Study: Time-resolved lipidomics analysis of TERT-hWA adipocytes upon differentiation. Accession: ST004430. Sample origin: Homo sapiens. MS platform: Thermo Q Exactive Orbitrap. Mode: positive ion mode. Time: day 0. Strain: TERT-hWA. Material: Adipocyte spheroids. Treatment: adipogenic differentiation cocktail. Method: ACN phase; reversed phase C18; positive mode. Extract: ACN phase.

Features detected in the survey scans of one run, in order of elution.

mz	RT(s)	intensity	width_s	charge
326.254	1048	4.8e4	29	-
322.296	1048	4.3e4	61	-
320.244	1048	4.3e4	75	-
563.822	1048	4.2e4	32	-
291.193	1048	3.9e4	27	-
379.253	1050	4.7e4	48	-
265.105	1050	4.7e4	117	-
421.889	1050	4.6e4	99	-
342.301	1053	3.8e4	32	-
855.829	1053	3.7e4	21	-
672.778	1053	3.7e4	19	-
286.165	1053	3.5e4	45	-
830.808	1056	5.4e4	109	-
368.426	1056	5.1e4	88	-
407.280	1056	4.1e4	19	-
301.163	1058	4.3e4	24	-
954.756	1061	4.6e4	107	-
353.194	1061	3.9e4	24	-
495.835	1066	4.4e4	59	-
273.139	1066	4.3e4	22	-
368.292	1066	4.2e4	56	-
628.194	1066	4.0e4	32	-
281.211	1066	3.5e4	24	-
286.274	1069	4.8e4	115	-
613.184	1069	4.3e4	152	-
703.868	1069	4.2e4	24	-
448.351	1072	4.6e4	16	-
348.202	1072	3.8e4	27	-
1128.318	1074	1.3e5	11	1
319.285	1074	4.3e4	22	-
276.119	1074	4.1e4	16	-
355.173	1074	3.6e4	16	-
285.169	1077	4.6e4	37	-
357.204	1077	4.3e4	43	-
514.876	1080	5.9e4	701	-
385.293	1080	4.4e4	69	-
291.193	1080	4.0e4	24	-
601.472	1080	4.0e4	24	-
279.180	1082	4.3e4	104	-
321.206	1082	4.3e4	40	-
544.892	1082	3.8e4	24	-
888.766	1082	3.7e4	24	-
328.321	1082	3.5e4	35	-
326.254	1085	4.3e4	16	-
462.147	1088	6.8e4	173	-
399.200	1088	4.5e4	88	-
283.175	1088	4.1e4	72	-
898.797	1090	4.2e4	21	-
274.189	1093	4.4e4	48	-
489.877	1093	4.2e4	37	-
563.822	1093	4.1e4	24	-
719.855	1096	7.7e4	820	-
300.114	1096	5.0e4	72	-
305.252	1096	4.9e4	53	-
321.240	1096	4.3e4	21	-
693.837	1096	4.2e4	29	-
289.177	1096	3.8e4	21	-
316.212	1098	5.1e4	1035	-
855.829	1098	4.9e4	32	-
337.163	1098	4.4e4	27	-
353.194	1098	4.1e4	61	-
319.285	1098	4.1e4	43	-
344.186	1101	4.3e4	24	-
330.191	1101	3.6e4	13	-
495.835	1104	5.2e4	58	-
426.842	1104	4.4e4	13	-
379.253	1104	4.4e4	21	-
432.919	1104	3.8e4	21	-
555.177	1106	3.9e4	27	-
309.284	1109	4.8e4	226	-
439.872	1109	4.3e4	109	-
672.527	1112	5.0e4	99	-
263.082	1112	4.5e4	48	-
267.232	1112	3.8e4	32	-
289.141	1114	3.7e4	29	-
283.973	1117	4.6e4	21	-
606.788	1117	4.4e4	48	-
267.269	1117	4.4e4	16	-
420.260	1117	4.3e4	21	-
349.237	1117	3.8e4	24	-
305.172	1117	3.7e4	19	-
325.271	1120	4.4e4	21	-
563.371	1120	4.2e4	19	-
665.461	1120	3.7e4	16	-
441.211	1122	3.9e4	50	-
964.786	1128	7.3e4	812	-
276.217	1128	5.5e4	430	-
337.163	1128	4.9e4	48	-
431.238	1128	4.8e4	43	-
489.877	1128	4.4e4	32	-
341.267	1130	3.8e4	19	-
377.269	1130	3.5e4	11	-
538.800	1133	4.5e4	85	-
448.292	1133	3.9e4	16	-
906.827	1136	9.1e4	709	-
402.825	1136	5.2e4	248	-
336.238	1136	4.5e4	21	-
761.824	1136	4.0e4	19	-
271.033	1138	7.6e4	754	-
400.903	1138	5.0e4	120	-
295.190	1138	4.5e4	35	-
913.788	1138	4.4e4	21	-
613.184	1141	3.9e4	29	-
301.163	1141	3.7e4	19	-
271.227	1144	5.7e4	162	-
315.150	1144	5.1e4	85	-
544.892	1144	4.4e4	66	-
350.218	1144	4.3e4	64	-
330.264	1146	4.6e4	80	-
625.850	1146	4.2e4	85	-
556.944	1149	4.1e4	27	-
393.288	1151	5.4e4	218	-
283.973	1151	4.3e4	27	-
318.119	1154	4.9e4	19	-
538.800	1154	4.5e4	24	-
305.173	1154	4.1e4	24	-
563.822	1159	4.7e4	11	-
536.879	1159	3.8e4	21	-
684.804	1162	8.0e4	849	-
267.232	1162	4.3e4	37	-
385.293	1162	4.0e4	42	-
352.234	1165	5.2e4	157	-
604.790	1165	4.3e4	74	-
285.169	1167	5.2e4	29	-
291.157	1167	5.0e4	13	-
845.801	1170	5.1e4	114	-
635.880	1170	5.0e4	160	-
399.200	1170	4.8e4	53	-
300.114	1173	5.4e4	45	-
319.285	1173	4.3e4	32	-
257.175	1173	3.8e4	35	-
301.163	1175	5.2e4	40	-
321.241	1175	4.9e4	77	-
638.657	1175	4.9e4	58	-
369.298	1175	4.6e4	19	-
252.217	1178	4.7e4	66	-
555.177	1178	4.5e4	88	-
380.229	1178	4.1e4	24	-
898.790	1181	1.2e5	19	1
903.742	1181	1.1e5	19	1
700.628	1181	1.0e5	21	-
431.238	1181	4.3e4	48	-
846.757	1183	6.4e4	13	-
495.835	1183	4.8e4	48	-
448.351	1183	4.6e4	127	-
265.105	1183	4.6e4	66	-
563.371	1183	3.9e4	19	-
346.032	1186	4.9e4	135	-
353.194	1186	4.7e4	90	-
872.771	1189	1.1e5	16	1
877.727	1189	9.8e4	21	1
582.863	1189	4.5e4	48	-
267.269	1189	4.0e4	56	-
818.782	1191	8.8e4	678	-
693.837	1191	5.0e4	19	-
606.788	1194	3.9e4	29	-
672.526	1197	4.6e4	58	-
341.094	1197	4.2e4	19	-
672.778	1197	4.1e4	34	-
601.472	1197	4.0e4	90	-
288.226	1197	3.9e4	37	-
828.811	1199	1.6e5	860	-
838.839	1199	1.5e5	839	-
378.901	1199	1.1e5	839	-
264.929	1199	9.3e4	903	-
446.888	1199	9.1e4	927	-
310.913	1199	6.6e4	741	-
470.813	1199	6.4e4	19	-
954.756	1199	5.0e4	122	-
631.810	1199	4.5e4	27	-
432.919	1199	4.1e4	13	-
319.285	1199	4.0e4	13	-
358.854	1199	3.7e4	19	-
286.274	1202	4.4e4	40	-
538.801	1205	5.1e4	45	-
344.035	1205	5.0e4	223	-
351.178	1207	5.1e4	72	-
289.142	1210	5.1e4	19	-
289.178	1210	4.3e4	45	-
563.822	1210	4.2e4	32	-
300.254	1213	5.4e4	424	-
833.242	1213	4.4e4	34	-
538.147	1215	4.3e4	27	-
344.186	1215	4.2e4	29	-
348.202	1215	3.9e4	19	-
462.147	1220	7.4e4	173	-
463.131	1220	4.2e4	13	-
263.163	1220	4.0e4	32	-
359.241	1223	1.6e5	745	-
427.847	1223	5.5e4	362	-
267.232	1223	5.2e4	34	-
283.176	1223	5.2e4	24	-
300.114	1223	4.5e4	24	-
336.238	1223	4.3e4	29	-
322.296	1223	4.2e4	29	-
321.206	1226	4.6e4	16	-
339.288	1226	3.7e4	24	-
558.858	1228	1.5e5	913	-
626.845	1228	1.2e5	876	-
431.918	1228	1.1e5	913	-
327.382	1228	4.9e4	194	-
400.903	1228	4.4e4	42	-
322.223	1228	4.1e4	24	-
252.217	1228	3.9e4	42	-
427.246	1231	6.3e4	498	-
334.295	1231	4.2e4	27	-
339.178	1231	3.9e4	16	-
464.294	1234	5.9e4	66	-
921.729	1234	5.6e4	11	-
273.139	1234	5.1e4	146	-
399.200	1234	4.8e4	48	-
252.051	1234	4.7e4	72	-
263.082	1234	4.4e4	21	-
563.371	1234	4.2e4	34	-
583.880	1236	1.3e5	830	-
848.770	1236	1.0e5	35	1
853.727	1236	1.0e5	40	-
305.172	1236	4.4e4	19	-
665.461	1236	4.4e4	40	-
820.779	1239	5.5e4	314	-
341.094	1239	4.4e4	21	-
628.194	1239	4.4e4	56	-
400.298	1239	4.4e4	27	-
499.905	1242	8.3e4	905	-
276.145	1242	4.1e4	21	-
895.717	1244	7.5e4	16	-
321.240	1244	5.1e4	56	-
304.212	1244	4.7e4	19	-
441.211	1244	4.4e4	21	-
268.199	1244	3.8e4	24	-
694.833	1247	9.0e4	908	-
330.264	1247	5.2e4	61	-
283.176	1247	5.0e4	69	-
735.540	1250	1.0e5	16	1
709.826	1250	7.6e4	892	-
730.585	1250	5.7e4	11	-
431.238	1250	4.8e4	37	-
286.165	1250	4.6e4	48	-
560.423	1252	4.4e4	24	-
283.973	1252	3.9e4	37	-
762.821	1255	7.0e4	836	-
357.204	1255	5.5e4	106	-
402.358	1255	5.2e4	343	-
341.194	1255	5.2e4	303	-
489.877	1255	4.8e4	53	-
286.274	1255	4.5e4	11	-
363.930	1258	1.0e5	860	-
854.730	1258	6.0e4	27	-
801.695	1260	7.2e4	13	-
796.740	1260	6.8e4	11	-
845.800	1260	5.1e4	27	-
274.189	1260	5.0e4	56	-
567.893	1263	6.6e4	761	-
439.872	1263	5.6e4	35	-
468.890	1263	4.7e4	27	-
638.657	1266	4.5e4	29	-
616.817	1268	1.0e5	934	-
322.223	1268	5.3e4	40	-
392.229	1268	4.3e4	119	-
253.105	1271	4.4e4	64	-
626.212	1274	6.1e4	453	-
480.159	1274	5.2e4	388	-
672.526	1276	5.2e4	58	-
625.850	1276	5.1e4	40	-
815.711	1276	4.8e4	29	-
252.051	1279	4.5e4	11	-
318.228	1279	4.3e4	27	-
321.205	1279	4.3e4	37	-
295.190	1282	4.6e4	35	-
359.859	1282	4.2e4	32	-
344.035	1284	4.6e4	64	-
555.177	1284	4.3e4	19	-
300.181	1287	5.6e4	643	-
344.186	1287	5.1e4	74	-
409.272	1287	5.0e4	69	-
896.798	1290	1.1e5	751	-
381.341	1290	5.4e4	314	-
279.121	1290	5.1e4	212	-
923.747	1292	8.9e4	19	-
400.903	1292	3.7e4	24	-
810.753	1295	7.3e4	90	-
777.813	1295	6.5e4	721	-
560.424	1295	5.3e4	35	-
563.371	1298	5.3e4	53	-
286.274	1298	4.8e4	32	-
304.212	1298	4.5e4	45	-
750.795	1300	1.0e5	873	-
316.212	1300	5.4e4	56	-
274.189	1300	5.1e4	35	-
441.211	1300	4.9e4	69	-
635.880	1300	4.7e4	35	-
300.254	1303	5.6e4	58	-
291.194	1303	4.7e4	16	-
384.348	1303	4.3e4	16	-
334.223	1303	4.3e4	19	-
301.163	1303	4.3e4	13	-
651.868	1305	1.1e5	870	-
326.254	1305	6.1e4	196	-
665.462	1305	5.1e4	42	-
400.298	1305	5.0e4	35	-
1032.774	1305	4.4e4	13	-
682.807	1308	1.3e5	924	-
886.769	1308	6.3e4	640	-
346.032	1308	5.7e4	202	-
562.521	1308	5.1e4	56	-
431.238	1308	5.0e4	19	-
263.082	1308	4.6e4	101	-
344.207	1308	4.0e4	16	-
855.743	1311	1.3e5	16	1
850.787	1311	1.2e5	16	1
308.941	1311	4.5e4	37	-
322.223	1311	3.8e4	21	-
252.217	1313	4.3e4	13	-
761.824	1316	4.5e4	13	-
334.295	1316	4.1e4	40	-
276.181	1319	5.9e4	734	-
295.943	1319	5.4e4	382	-
252.051	1319	4.6e4	53	-
381.341	1321	4.8e4	16	-
380.228	1324	4.2e4	29	-
287.962	1324	4.2e4	11	-
300.114	1327	5.9e4	141	-
307.152	1327	4.8e4	19	-
369.297	1327	4.6e4	21	-
309.284	1329	5.8e4	125	-
258.207	1335	5.8e4	372	-
286.274	1335	4.2e4	26	-
253.121	1335	4.0e4	37	-
604.791	1340	5.5e4	117	-
606.788	1340	4.7e4	114	-
341.094	1340	4.1e4	19	-
672.526	1343	5.5e4	135	-
327.382	1343	5.4e4	111	-
252.217	1343	4.7e4	37	-
286.165	1343	4.6e4	16	-
307.304	1343	4.5e4	16	-
279.121	1345	5.4e4	37	-
355.173	1345	5.3e4	40	-
408.231	1345	4.6e4	40	-
348.202	1345	4.3e4	40	-
641.839	1348	9.1e4	897	-
283.175	1348	5.4e4	64	-
304.212	1348	5.2e4	90	-
280.176	1348	4.2e4	16	-
328.248	1351	5.7e4	393	-
392.229	1351	5.4e4	16	-
585.478	1351	4.5e4	74	-
267.269	1351	4.5e4	29	-
742.763	1351	4.1e4	19	-
974.815	1353	6.8e4	719	-
635.880	1353	5.3e4	48	-
289.178	1353	5.0e4	98	-
330.264	1356	4.6e4	58	-
489.877	1356	4.4e4	87	-
555.177	1359	6.0e4	74	-
402.358	1359	5.2e4	80	-
349.237	1359	5.2e4	32	-
909.789	1361	6.7e4	37	-
787.842	1361	6.3e4	745	-
378.322	1361	4.5e4	21	-
322.223	1364	4.8e4	87	-
803.544	1364	4.5e4	93	-
319.285	1364	4.5e4	48	-
298.246	1366	5.6e4	141	-
297.279	1366	5.1e4	37	-
421.889	1366	4.9e4	13	-
334.223	1366	4.8e4	50	-
1032.773	1366	4.8e4	27	-
305.172	1366	4.6e4	103	-
369.297	1366	4.2e4	13	-
904.833	1369	6.5e4	42	1
448.351	1369	5.5e4	143	-
301.163	1369	5.4e4	77	-
281.211	1369	4.2e4	58	-
333.203	1369	4.1e4	21	-
276.145	1372	5.4e4	61	-
601.472	1372	5.1e4	29	-
329.230	1372	4.9e4	64	-
291.157	1372	4.3e4	48	-
384.347	1374	5.3e4	61	-
316.212	1374	4.9e4	24	-
385.293	1374	4.5e4	16	-
631.810	1374	4.0e4	21	-
536.803	1377	5.8e4	56	-
279.194	1377	4.7e4	27	-
274.171	1380	6.5e4	545	-
409.272	1380	4.8e4	53	-
336.238	1380	4.7e4	24	-
267.269	1380	4.6e4	13	-
291.194	1380	4.4e4	27	-
429.319	1382	5.4e4	178	-
456.230	1385	6.1e4	805	-
421.889	1385	5.0e4	19	-
335.175	1388	8.2e4	768	-
322.296	1388	5.3e4	24	-
407.280	1388	5.2e4	40	-
357.204	1388	5.1e4	16	-
463.131	1388	5.0e4	50	-
560.424	1388	5.0e4	61	-
563.822	1390	5.6e4	53	-
